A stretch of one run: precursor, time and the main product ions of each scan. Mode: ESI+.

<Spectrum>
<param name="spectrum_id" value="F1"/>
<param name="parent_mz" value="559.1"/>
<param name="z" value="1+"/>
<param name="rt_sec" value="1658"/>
<mz_array>233.1 313.3 327.3 331.2 351.3 391.1 393.2 397.3 401.1 422.7 453.2 486.3 491.0 499.3 512.5 513.1 514.5 523.1 530.2 540.4 541.3 559.4</mz_array>
<intensity_array>9 8 6 30 10 15 6 8 18 27 8 6 16 24 8 31 6 9 16 29 38 100</intensity_array>
</Spectrum>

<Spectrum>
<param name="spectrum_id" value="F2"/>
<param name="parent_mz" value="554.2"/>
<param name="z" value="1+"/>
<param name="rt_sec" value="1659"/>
<mz_array>301.3 316.9 347.0 385.0 385.6 391.2 393.4 434.5 448.3 490.4 493.3 505.6 509.2 512.4 519.1 521.5 524.1 526.6 535.4 536.5 537.2 554.6</mz_array>
<intensity_array>29 14 16 21 18 22 16 16 14 15 100 18 21 22 20 15 21 30 29 19 41 74</intensity_array>
</Spectrum>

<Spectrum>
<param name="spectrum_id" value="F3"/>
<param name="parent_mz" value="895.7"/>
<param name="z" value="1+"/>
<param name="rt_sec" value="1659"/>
<mz_array>319.2 577.7 597.3 599.2 613.5 614.5 620.9 622.4 624.8 638.7 639.4 659.2 760.2 760.7 772.0 776.4 828.1 836.3 836.9 877.2 878.5 895.6</mz_array>
<intensity_array>58 30 11 5 76 13 7 8 10 10 100 7 8 9 13 7 7 50 6 9 13 6</intensity_array>
</Spectrum>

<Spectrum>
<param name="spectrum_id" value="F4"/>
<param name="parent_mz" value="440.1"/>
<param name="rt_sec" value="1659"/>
<mz_array>205.5 245.2 261.2 280.3 282.5 355.0 357.4 358.3 376.4 379.2 380.2 381.3 383.1 383.6 384.2 397.8 421.1 422.3 423.3 426.4 439.8 440.4</mz_array>
<intensity_array>8 7 9 100 10 6 6 10 7 10 9 21 56 9 7 21 56 29 16 8 9 72</intensity_array>
</Spectrum>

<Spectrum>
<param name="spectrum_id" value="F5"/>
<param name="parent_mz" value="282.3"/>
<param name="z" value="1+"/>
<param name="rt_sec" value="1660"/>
<mz_array>94.9 108.9 111.1 123.1 128.0 134.9 137.0 142.1 149.1 156.0 163.1 170.1 177.2 184.1 191.0 198.2 212.1 226.2 240.1 247.2 265.2 282.2</mz_array>
<intensity_array>6 5 5 4 5 9 6 4 12 4 11 7 9 8 5 7 9 5 4 93 100 20</intensity_array>
</Spectrum>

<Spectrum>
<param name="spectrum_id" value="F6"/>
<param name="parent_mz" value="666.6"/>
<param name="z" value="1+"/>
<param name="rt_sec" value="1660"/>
<mz_array>375.0 453.2 476.6 488.3 490.2 500.2 529.6 531.6 532.4 546.5 547.3 585.6 598.6 599.5 607.3 608.1 621.4 623.0 639.4 648.9 649.4 650.3</mz_array>
<intensity_array>20 39 21 20 19 20 26 22 36 17 23 22 39 35 100 25 45 26 47 27 98 15</intensity_array>
</Spectrum>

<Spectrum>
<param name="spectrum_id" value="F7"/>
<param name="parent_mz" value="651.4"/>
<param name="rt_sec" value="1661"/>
<mz_array>197.0 353.5 372.9 393.4 395.1 428.5 463.4 477.3 491.4 505.2 507.2 514.8 531.4 535.2 551.4 582.4 582.9 591.3 592.1 615.0 633.3 651.4</mz_array>
<intensity_array>18 14 14 22 100 11 19 44 77 63 13 45 14 14 13 18 11 92 20 17 88 64</intensity_array>
</Spectrum>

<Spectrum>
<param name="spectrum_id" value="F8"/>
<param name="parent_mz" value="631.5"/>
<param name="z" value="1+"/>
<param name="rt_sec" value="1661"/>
<mz_array>253.1 311.2 319.2 343.2 344.3 375.3 449.1 457.4 473.0 503.5 513.2 532.6 555.1 571.5 573.4 584.8 587.4 589.5 595.5 596.1 613.5 631.5</mz_array>
<intensity_array>8 6 100 21 6 23 6 6 7 7 8 5 8 7 7 8 8 6 8 14 18 75</intensity_array>
</Spectrum>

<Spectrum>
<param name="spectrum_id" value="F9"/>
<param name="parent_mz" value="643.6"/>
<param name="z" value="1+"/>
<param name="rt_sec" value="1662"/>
<mz_array>357.4 439.4 446.6 460.6 483.4 499.4 527.2 534.9 537.1 539.4 557.1 562.3 565.4 567.3 569.2 575.8 585.2 599.5 613.3 616.1 626.4 627.2</mz_array>
<intensity_array>29 23 21 14 26 14 23 16 65 29 17 31 19 33 14 29 21 22 95 23 100 77</intensity_array>
</Spectrum>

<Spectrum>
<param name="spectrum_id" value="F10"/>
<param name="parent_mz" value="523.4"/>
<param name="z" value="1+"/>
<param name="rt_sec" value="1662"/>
<mz_array>211.1 216.8 267.1 287.3 300.3 313.2 314.0 335.5 375.7 396.9 417.2 442.3 454.7 462.2 463.4 477.2 481.1 481.7 504.2 505.2 506.3 523.2</mz_array>
<intensity_array>100 4 90 6 6 38 4 6 6 10 5 4 14 9 13 9 4 11 10 42 12 48</intensity_array>
</Spectrum>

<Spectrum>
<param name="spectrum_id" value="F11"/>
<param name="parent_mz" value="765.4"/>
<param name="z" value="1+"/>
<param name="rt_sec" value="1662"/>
<mz_array>267.0 325.1 430.9 509.6 553.2 585.1 603.2 627.6 645.3 677.2 694.3 703.4 704.2 705.4 706.4 707.5 712.0 735.3 737.4 746.2 747.4 765.1</mz_array>
<intensity_array>8 11 7 15 8 8 11 10 69 7 31 7 15 100 10 9 20 10 8 9 21 10</intensity_array>
</Spectrum>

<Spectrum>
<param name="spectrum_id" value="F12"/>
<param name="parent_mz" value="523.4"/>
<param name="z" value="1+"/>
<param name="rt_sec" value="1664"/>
<mz_array>211.0 212.0 267.1 268.1 313.2 347.4 352.5 405.2 428.0 439.1 443.3 463.1 464.1 465.2 466.1 495.4 497.3 505.3 506.6 507.4 515.4 523.3</mz_array>
<intensity_array>100 21 45 6 14 7 5 8 5 8 6 5 14 8 10 5 7 13 22 10 10 30</intensity_array>
</Spectrum>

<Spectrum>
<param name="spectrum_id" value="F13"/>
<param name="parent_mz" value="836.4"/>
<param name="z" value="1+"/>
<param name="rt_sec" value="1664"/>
<mz_array>535.1 574.9 579.5 581.3 621.3 631.2 675.4 716.4 725.3 775.4 776.5 793.5 818.2 836.2</mz_array>
<intensity_array>5 4 4 6 4 100 4 3 4 45 27 5 4 60</intensity_array>
</Spectrum>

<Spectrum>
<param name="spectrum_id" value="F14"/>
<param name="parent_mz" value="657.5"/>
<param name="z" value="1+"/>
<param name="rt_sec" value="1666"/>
<mz_array>306.5 319.3 320.3 321.2 351.5 353.4 355.2 375.3 428.1 460.2 489.0 491.3 511.2 530.6 576.7 599.3 601.2 626.5 639.6 640.3 641.1 657.6</mz_array>
<intensity_array>9 100 13 7 7 7 10 69 7 7 12 8 11 9 6 17 13 7 8 26 16 30</intensity_array>
</Spectrum>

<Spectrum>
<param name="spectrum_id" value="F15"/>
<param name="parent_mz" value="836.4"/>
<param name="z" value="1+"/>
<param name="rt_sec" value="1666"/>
<mz_array>375.4 506.6 534.7 575.3 631.2 632.1 662.8 711.2 716.3 717.4 725.1 726.2 760.1 768.9 775.3 775.9 776.5 777.4 798.7 801.1 836.4</mz_array>
<intensity_array>3 4 4 5 26 36 3 4 4 9 4 15 5 4 5 6 29 100 3 5 7</intensity_array>
</Spectrum>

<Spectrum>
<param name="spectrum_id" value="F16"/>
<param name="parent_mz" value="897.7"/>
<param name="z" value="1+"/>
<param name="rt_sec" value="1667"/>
<mz_array>319.0 319.7 320.3 321.3 599.6 601.7 613.5 614.5 615.6 622.5 641.3 642.6 752.8 762.7 764.3 782.0 799.5 814.4 838.5 841.2</mz_array>
<intensity_array>6 4 17 12 6 4 33 8 17 10 100 14 7 13 4 4 6 3 10 3</intensity_array>
</Spectrum>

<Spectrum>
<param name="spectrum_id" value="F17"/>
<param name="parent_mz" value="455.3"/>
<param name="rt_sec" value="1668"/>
<mz_array>220.9 289.2 304.2 315.1 329.1 333.3 363.2 369.4 372.4 373.7 386.7 397.2 398.4 409.2 410.4 411.3 412.2 413.0 426.3 436.3 437.2 455.4</mz_array>
<intensity_array>11 15 20 18 42 14 13 13 21 22 17 15 14 13 13 17 16 89 13 33 58 100</intensity_array>
</Spectrum>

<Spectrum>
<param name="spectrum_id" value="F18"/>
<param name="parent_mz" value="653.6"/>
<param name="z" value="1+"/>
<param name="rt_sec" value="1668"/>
<mz_array>283.3 359.3 383.3 401.2 417.4 439.6 451.1 460.1 472.2 475.1 480.7 486.2 507.3 520.4 523.1 529.2 547.5 593.3 595.2 607.3 635.0 653.4</mz_array>
<intensity_array>7 6 12 12 6 6 6 10 8 6 15 14 10 6 7 13 6 33 8 16 31 100</intensity_array>
</Spectrum>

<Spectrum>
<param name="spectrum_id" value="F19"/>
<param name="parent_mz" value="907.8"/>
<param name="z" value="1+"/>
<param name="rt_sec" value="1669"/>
<mz_array>587.1 603.4 604.0 613.6 625.5 639.6 651.4 727.3 729.3 787.5 818.5 847.4 849.7 855.4 863.4 889.3 891.4 907.9</mz_array>
<intensity_array>5 4 6 3 3 4 4 20 5 26 3 100 4 4 3 4 4 70</intensity_array>
</Spectrum>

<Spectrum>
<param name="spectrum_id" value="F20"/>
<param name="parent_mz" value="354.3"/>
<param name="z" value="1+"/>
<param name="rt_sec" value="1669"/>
<mz_array>272.1 295.3 296.2 313.2 314.1 331.2 332.0 354.4</mz_array>
<intensity_array>4 4 8 41 100 11 36 7</intensity_array>
</Spectrum>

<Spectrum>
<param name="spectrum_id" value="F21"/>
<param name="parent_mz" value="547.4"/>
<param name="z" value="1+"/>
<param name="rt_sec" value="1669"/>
<mz_array>255.1 279.2 291.2 331.0 369.5 379.8 394.9 403.0 410.6 430.6 442.3 479.1 487.2 489.4 490.3 500.6 503.4 511.4 520.5 529.3 530.3 547.3</mz_array>
<intensity_array>5 7 11 10 6 5 6 7 13 7 5 33 18 5 10 5 19 8 5 53 23 100</intensity_array>
</Spectrum>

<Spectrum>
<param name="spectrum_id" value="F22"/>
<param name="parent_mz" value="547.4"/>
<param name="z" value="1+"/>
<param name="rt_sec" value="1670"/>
<mz_array>211.2 253.4 267.1 299.5 311.2 369.0 375.4 381.4 382.3 431.1 456.7 468.3 480.9 485.0 489.3 490.5 491.4 505.3 517.4 530.2 531.3 532.4</mz_array>
<intensity_array>40 11 41 16 19 13 11 13 16 18 14 20 37 11 64 16 22 21 20 12 100 11</intensity_array>
</Spectrum>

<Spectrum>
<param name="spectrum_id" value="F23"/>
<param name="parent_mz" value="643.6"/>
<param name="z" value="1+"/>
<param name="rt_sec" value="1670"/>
<mz_array>308.5 313.0 324.4 423.3 432.3 474.5 489.2 495.4 523.5 525.3 527.2 540.5 543.3 561.1 583.3 586.3 599.6 607.6 615.6 625.4 633.7 643.5</mz_array>
<intensity_array>44 35 36 37 31 43 45 32 43 84 47 49 36 34 65 31 45 37 34 70 33 100</intensity_array>
</Spectrum>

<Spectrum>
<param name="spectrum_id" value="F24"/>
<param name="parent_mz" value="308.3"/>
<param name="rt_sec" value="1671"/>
<mz_array>114.0 128.2 137.3 142.0 147.0 156.1 168.1 170.0 184.1 196.0 198.2 210.2 212.2 221.2 224.2 226.1 238.1 240.3 245.1 252.1 263.3 308.3</mz_array>
<intensity_array>13 11 11 34 11 32 10 27 18 18 20 13 35 27 9 32 13 8 35 15 21 100</intensity_array>
</Spectrum>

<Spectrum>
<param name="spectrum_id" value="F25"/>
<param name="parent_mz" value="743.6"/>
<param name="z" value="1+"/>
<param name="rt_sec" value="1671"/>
<mz_array>255.3 415.3 423.1 470.4 491.3 571.6 597.6 606.6 607.6 625.5 655.2 661.5 663.5 668.2 669.1 683.7 696.5 708.1 725.3 726.1 728.7 743.6</mz_array>
<intensity_array>9 10 14 16 11 14 10 25 19 17 24 23 14 10 18 43 11 34 100 13 11 64</intensity_array>
</Spectrum>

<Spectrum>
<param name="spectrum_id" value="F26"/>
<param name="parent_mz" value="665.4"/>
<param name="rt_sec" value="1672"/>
<mz_array>344.3 367.5 409.2 410.0 477.2 485.6 491.2 491.9 492.4 505.3 506.4 511.1 519.5 545.3 553.4 604.6 605.4 606.4 619.5 646.5 647.6 665.6</mz_array>
<intensity_array>5 6 93 9 26 5 100 7 6 54 8 7 7 12 5 23 64 7 7 9 31 20</intensity_array>
</Spectrum>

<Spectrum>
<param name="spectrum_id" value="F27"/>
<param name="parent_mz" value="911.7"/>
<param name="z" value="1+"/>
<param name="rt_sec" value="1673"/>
<mz_array>390.3 466.8 508.5 586.2 613.5 614.5 615.5 619.7 653.2 653.7 654.4 655.6 671.4 706.7 767.4 776.4 842.6 843.1 851.3 868.2 911.5 912.0</mz_array>
<intensity_array>2 2 2 2 9 10 6 2 4 2 14 19 2 3 2 2 3 2 10 2 100 44</intensity_array>
</Spectrum>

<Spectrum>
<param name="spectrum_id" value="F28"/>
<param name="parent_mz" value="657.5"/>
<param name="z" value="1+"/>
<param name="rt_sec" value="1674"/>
<mz_array>319.2 328.3 356.1 375.3 397.3 409.1 463.0 520.6 522.9 546.4 555.1 558.2 572.8 588.9 598.5 599.4 613.4 638.7 639.5 640.3 641.3 657.4</mz_array>
<intensity_array>100 7 6 78 6 6 5 8 8 9 9 7 8 13 10 5 13 12 10 18 7 41</intensity_array>
</Spectrum>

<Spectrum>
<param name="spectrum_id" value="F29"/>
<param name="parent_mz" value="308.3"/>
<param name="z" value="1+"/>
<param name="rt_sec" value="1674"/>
<mz_array>114.1 128.1 142.1 156.2 170.2 184.1 198.2 210.2 212.2 221.2 224.2 225.1 226.1 228.1 238.4 245.2 246.3 252.3 253.2 263.1 291.2 308.4</mz_array>
<intensity_array>24 38 58 51 35 54 47 26 47 48 23 23 36 25 28 89 51 39 33 35 37 100</intensity_array>
</Spectrum>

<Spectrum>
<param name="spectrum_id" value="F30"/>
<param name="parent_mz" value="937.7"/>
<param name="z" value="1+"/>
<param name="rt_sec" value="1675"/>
<mz_array>536.3 639.4 640.6 641.5 653.4 654.8 665.6 681.5 712.0 720.1 781.1 789.4 817.0 817.6 852.4 868.9 877.4 889.8 901.3 902.4 918.4 937.6</mz_array>
<intensity_array>1 2 6 2 1 1 1 1 1 1 1 1 1 1 1 1 13 1 1 1 1 100</intensity_array>
</Spectrum>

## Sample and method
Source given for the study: sea water
MS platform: TSQ Vantage (Thermo Scientific)
Method: reverse phase LC, TSQ Vantage SRM, ESI
Material: surface seawater
Setting: coastal bay, surface water
Title: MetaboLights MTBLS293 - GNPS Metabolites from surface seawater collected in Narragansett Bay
